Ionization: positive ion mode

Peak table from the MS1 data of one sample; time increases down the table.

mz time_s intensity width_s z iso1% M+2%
130.969 178 3.2e1 5 - - -
110.022 178 9.1e0 7 - - -
229.158 179 3.5e1 4 - - -
186.962 181 2.6e1 7 - - -
139.028 181 7.1e0 5 - - -
136.061 181 6.1e0 3 - - -
128.957 182 3.6e1 15 - - -
213.163 183 9.1e0 3 - - -
117.937 183 6.9e0 5 - - -
113.969 184 4.1e1 6 - - -
113.965 184 3.4e1 4 - - -
141.964 184 2.9e1 3 - - -
100.514 187 7.1e0 5 - - -
127.040 187 5.1e0 5 - - -
157.090 187 1.0e1 4 - - -
132.107 187 9.1e0 5 - - -
213.168 187 5.1e0 5 - - -
186.963 188 2.4e1 4 - - -
112.016 188 8.0e0 8 - - -
159.972 188 6.1e0 5 - - -
102.091 188 6.1e0 8 - - -
141.963 189 3.2e1 10 - - -
288.197 190 1.2e1 4 - - -
145.937 190 1.0e1 10 - - -
113.968 190 3.8e1 5 - - -
130.056 190 9.1e0 7 - - -
190.082 191 3.2e1 3 - - -
130.967 191 3.1e1 4 - - -
263.150 191 3.0e1 3 - - -
574.254 192 3.0e1 3 - - -
166.086 192 1.0e1 4 - - -
420.158 193 4.6e1 3 - - -
309.165 193 8.1e0 4 - - -
353.101 194 3.9e1 3 - - -
158.085 194 1.2e1 4 - - -
400.202 194 5.9e0 3 - - -
599.178 194 2.9e1 4 - - -
128.955 195 4.1e1 6 - - -
743.200 195 2.3e1 3 - - -
229.162 195 1.8e1 2 - - -
130.970 196 4.3e1 9 - - -
115.964 196 1.1e1 6 - - -
167.072 196 7.6e0 3 - - -
111.981 196 8.6e0 5 - - -
342.219 197 3.0e1 3 - - -
113.968 197 4.8e1 18 - - -
100.516 198 5.1e0 3 - - -
128.959 199 3.7e1 6 - - -
277.126 199 3.6e1 4 - - -
288.223 199 7.1e0 4 - - -
158.007 199 1.2e1 3 - - -
141.961 201 3.2e1 11 - - -
169.984 201 1.0e1 5 - - -
102.091 201 7.1e0 5 - - -
111.986 201 1.5e1 4 - - -
110.019 201 1.1e1 8 - - -
215.654 201 5.1e0 3 - - -
156.965 201 5.1e0 4 - - -
130.974 202 4.4e1 4 - - -
563.144 202 1.4e1 3 - - -
145.935 202 1.0e1 3 - - -
743.207 203 1.6e1 4 - - -
417.234 203 9.9e0 4 - - -
433.228 204 1.3e1 5 - - -
155.004 204 8.1e0 6 - - -
259.121 205 2.4e1 6 - - -
341.145 205 1.8e1 4 - - -
149.078 207 1.2e1 3 - - -
139.988 207 6.1e0 3 - - -
128.956 208 3.7e1 15 - - -
111.021 208 2.4e1 11 - - -
114.970 208 9.1e0 4 - - -
130.007 208 7.1e0 3 - - -
102.096 209 5.2e0 6 - - -
141.965 209 3.4e1 12 - - -
186.960 209 2.3e1 17 - - -
112.012 210 1.1e1 4 - - -
391.191 211 8.1e0 3 - - -
357.257 211 5.1e0 4 - - -
113.965 211 3.7e1 3 - - -
259.112 211 3.5e1 6 - - -
110.016 211 1.2e1 5 - - -
130.970 212 4.2e1 28 - - -
457.119 212 4.1e1 4 - - -
145.934 212 1.0e1 7 - - -
141.959 213 2.9e1 4 - - -
379.080 213 2.1e1 3 - - -
263.145 213 1.8e1 6 - - -
416.249 214 8.1e0 5 - - -
166.088 214 8.1e0 3 - - -
581.921 216 2.3e1 4 - - -
587.292 216 7.9e0 4 - - -
603.140 216 4.4e1 3 - - -
681.086 216 3.1e1 4 - - -
1217.229 216 2.6e1 3 - - -
607.126 216 2.1e1 4 - - -
1795.366 217 2.5e1 3 - - -
619.116 217 2.1e1 4 - - -
114.972 217 1.0e1 5 - - -
460.281 217 8.1e0 4 - - -
741.199 217 7.1e0 5 - - -
427.164 217 2.6e1 3 - - -
495.310 217 1.6e1 2 - - -
102.092 217 5.1e0 5 - - -
693.096 218 4.9e1 3 - - -
141.962 218 3.2e1 4 - - -
130.162 218 2.8e1 4 - - -
111.022 218 1.8e1 6 - - -
154.999 218 1.1e1 4 - - -
112.017 218 1.0e1 9 - - -
158.005 219 1.0e1 5 - - -
288.025 219 8.1e0 6 - - -
576.316 219 6.1e0 3 - - -
382.245 219 2.2e1 4 - - -
653.159 219 7.0e0 5 - - -
149.030 220 6.1e0 5 - - -
262.121 220 6.1e0 4 - - -
113.968 221 4.1e1 6 - - -
117.962 221 7.1e0 4 - - -
453.217 221 5.3e0 5 - - -
169.979 222 8.4e0 5 - - -
111.986 222 1.7e1 2 - - -
128.956 223 3.4e1 15 - - -
130.007 223 6.1e0 4 - - -
420.263 224 3.6e1 4 - - -
117.935 224 7.3e0 5 - - -
145.932 224 8.1e0 15 - - -
111.020 225 2.4e1 2 - - -
113.965 225 3.9e1 4 - - -
158.007 225 1.6e1 3 - - -
110.021 225 9.1e0 4 - - -
667.862 226 3.6e1 4 2 86 -
130.011 226 6.1e0 5 - - -
433.116 226 1.6e1 3 - - -
666.093 226 1.1e1 6 - - -
114.974 227 8.1e0 5 - - -
603.149 227 3.8e1 4 - - -
332.229 227 2.6e1 3 - - -
568.130 227 9.3e0 3 - - -
405.172 228 3.3e1 2 - - -
1216.228 228 3.3e1 6 - - -
1219.225 228 1.3e1 3 - - -
608.613 228 3.8e1 5 - - -
318.210 228 2.4e1 4 - - -
681.089 229 4.4e1 5 - - -
547.612 230 1.2e1 4 - - -
409.196 231 4.4e1 3 - - -
1217.240 231 3.5e1 5 - - -
1795.379 231 3.0e1 6 - - -
473.254 231 2.7e1 3 - - -
1744.463 231 2.5e1 6 - - -
111.021 231 1.6e1 9 - - -
1794.335 231 2.4e1 2 - - -
461.120 231 2.3e1 3 - - -
1739.435 231 1.2e1 4 - - -
1798.376 231 9.4e0 6 - - -
112.017 231 7.1e0 6 - - -
635.343 232 5.1e0 5 - - -
600.120 232 4.4e1 3 - - -
587.156 233 4.3e1 3 - - -
1200.273 233 2.1e1 4 - - -
601.629 233 1.0e1 2 - - -
458.228 234 4.6e1 2 - - -
1229.256 234 3.6e1 3 - - -
169.053 234 1.3e1 3 - - -
209.156 235 4.4e1 4 - - -
545.046 235 3.0e1 4 - - -
1887.399 235 2.0e1 3 - - -
151.116 235 7.3e0 2 - - -
1884.406 235 3.0e1 4 - - -
649.132 235 2.7e1 3 - - -
659.159 235 1.3e1 3 - - -
546.065 235 9.1e0 2 - - -
633.149 236 4.3e1 4 - - -
667.094 236 4.2e1 4 - - -
451.131 236 1.8e1 4 - - -
333.052 236 2.1e1 3 - - -
113.968 237 3.8e1 8 - - -
648.292 237 1.4e1 3 - - -
141.961 238 2.8e1 8 - - -
593.246 239 1.2e1 4 - - -
111.989 239 8.1e0 6 - - -
598.186 240 1.7e1 3 - - -
147.050 240 1.0e1 3 - - -
115.970 240 9.3e0 5 - - -
110.025 241 7.6e0 5 - - -
207.143 241 3.9e1 4 - - -
263.150 241 2.5e1 4 - - -
130.971 242 3.8e1 13 - - -
127.075 242 2.9e1 3 - - -
155.075 242 2.3e1 2 - - -
263.141 242 2.1e1 5 - - -
661.320 242 2.0e1 3 - - -
433.125 243 4.1e1 4 - - -
561.037 243 1.7e1 4 - - -
619.092 243 1.4e1 3 - - -
587.148 244 2.7e1 3 - - -
788.246 244 3.0e1 4 - - -
438.993 245 1.7e1 4 - - -
293.073 246 4.4e1 5 - - -
